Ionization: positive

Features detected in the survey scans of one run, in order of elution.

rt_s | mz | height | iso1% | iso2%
779 | 491.280 | 5.6e1 | 46 | -
779 | 546.332 | 2.3e1 | - | -
779 | 101.073 | 1.8e1 | - | -
779 | 473.160 | 1.7e1 | - | -
779 | 186.985 | 3.4e1 | - | -
779 | 241.886 | 2.5e1 | - | -
779 | 469.124 | 1.3e1 | - | -
780 | 712.469 | 2.0e1 | - | -
780 | 604.214 | 1.5e1 | - | -
780 | 319.294 | 1.5e1 | - | -
781 | 137.977 | 1.2e1 | - | -
782 | 113.965 | 3.7e1 | - | -
782 | 570.473 | 1.7e1 | - | -
782 | 101.509 | 1.2e1 | - | -
783 | 873.525 | 5.1e1 | - | -
783 | 565.209 | 3.7e1 | - | -
783 | 659.374 | 2.4e1 | - | -
783 | 567.208 | 1.7e1 | - | -
783 | 100.013 | 1.6e1 | - | -
783 | 184.987 | 5.3e1 | - | -
783 | 549.416 | 4.1e1 | 40 | -
783 | 269.175 | 1.1e1 | - | -
784 | 465.228 | 5.7e1 | - | -
784 | 711.471 | 4.9e1 | - | -
784 | 182.966 | 4.0e1 | - | -
784 | 303.697 | 1.1e1 | - | -
784 | 466.222 | 2.6e1 | 45 | -
784 | 474.266 | 1.3e1 | - | -
785 | 101.008 | 1.3e1 | - | -
786 | 101.505 | 1.6e1 | - | -
786 | 112.518 | 2.9e1 | - | -
787 | 532.406 | 2.8e1 | - | -
787 | 156.998 | 1.2e1 | - | -
787 | 165.993 | 1.7e1 | - | -
787 | 142.995 | 1.2e1 | - | -
788 | 113.969 | 3.3e1 | - | -
788 | 570.470 | 2.1e1 | - | -
788 | 339.287 | 1.9e1 | - | -
788 | 142.989 | 1.8e1 | - | -
788 | 531.399 | 4.7e1 | - | -
788 | 712.467 | 1.5e1 | - | -
789 | 137.964 | 1.3e1 | - | -
789 | 549.411 | 2.6e1 | - | -
789 | 890.542 | 1.9e1 | - | -
790 | 418.249 | 2.0e1 | - | -
790 | 117.958 | 1.4e1 | - | -
791 | 184.991 | 5.4e1 | - | -
791 | 114.077 | 1.2e1 | - | -
792 | 101.072 | 1.8e1 | - | -
792 | 158.963 | 2.6e1 | - | -
792 | 489.183 | 2.5e1 | - | -
792 | 421.091 | 1.1e1 | - | -
793 | 243.886 | 2.3e1 | - | -
794 | 140.962 | 1.5e1 | - | -
795 | 145.960 | 2.3e1 | - | -
795 | 139.988 | 4.9e1 | - | -
795 | 184.988 | 4.4e1 | - | -
795 | 112.521 | 2.9e1 | - | -
796 | 141.968 | 5.6e1 | - | -
796 | 186.985 | 2.0e1 | - | -
796 | 409.086 | 1.3e1 | - | -
796 | 284.915 | 1.3e1 | - | -
797 | 491.175 | 6.1e1 | - | -
797 | 869.504 | 3.5e1 | - | -
797 | 593.079 | 1.4e1 | - | -
798 | 223.991 | 2.3e1 | - | -
798 | 263.245 | 5.8e1 | - | -
798 | 489.180 | 3.4e1 | - | -
798 | 113.970 | 2.6e1 | - | -
799 | 154.970 | 2.0e1 | - | -
799 | 138.980 | 1.5e1 | - | -
799 | 115.965 | 2.7e1 | - | -
799 | 145.954 | 1.9e1 | - | -
800 | 436.256 | 2.9e1 | - | -
800 | 263.240 | 4.7e1 | - | -
800 | 112.518 | 3.3e1 | - | -
800 | 457.239 | 2.9e1 | - | -
800 | 173.021 | 1.3e1 | - | -
801 | 140.998 | 2.8e1 | - | -
801 | 489.172 | 2.1e1 | - | -
801 | 492.183 | 1.9e1 | - | -
801 | 245.234 | 1.6e1 | - | -
802 | 491.172 | 5.4e1 | - | -
802 | 100.013 | 2.2e1 | - | -
802 | 143.961 | 5.0e1 | - | -
803 | 186.981 | 2.8e1 | - | -
803 | 101.072 | 2.2e1 | - | -
803 | 418.241 | 2.2e1 | - | -
804 | 113.964 | 3.1e1 | - | -
804 | 113.016 | 3.1e1 | - | -
804 | 110.019 | 3.4e1 | - | -
804 | 115.969 | 3.3e1 | - | -
804 | 241.889 | 2.2e1 | - | -
805 | 101.009 | 1.2e1 | - | -
805 | 143.965 | 4.7e1 | - | -
805 | 113.019 | 2.7e1 | - | -
806 | 140.955 | 1.4e1 | - | -
806 | 101.507 | 1.3e1 | - | -
806 | 156.988 | 1.1e1 | - | -
807 | 158.967 | 2.3e1 | - | -
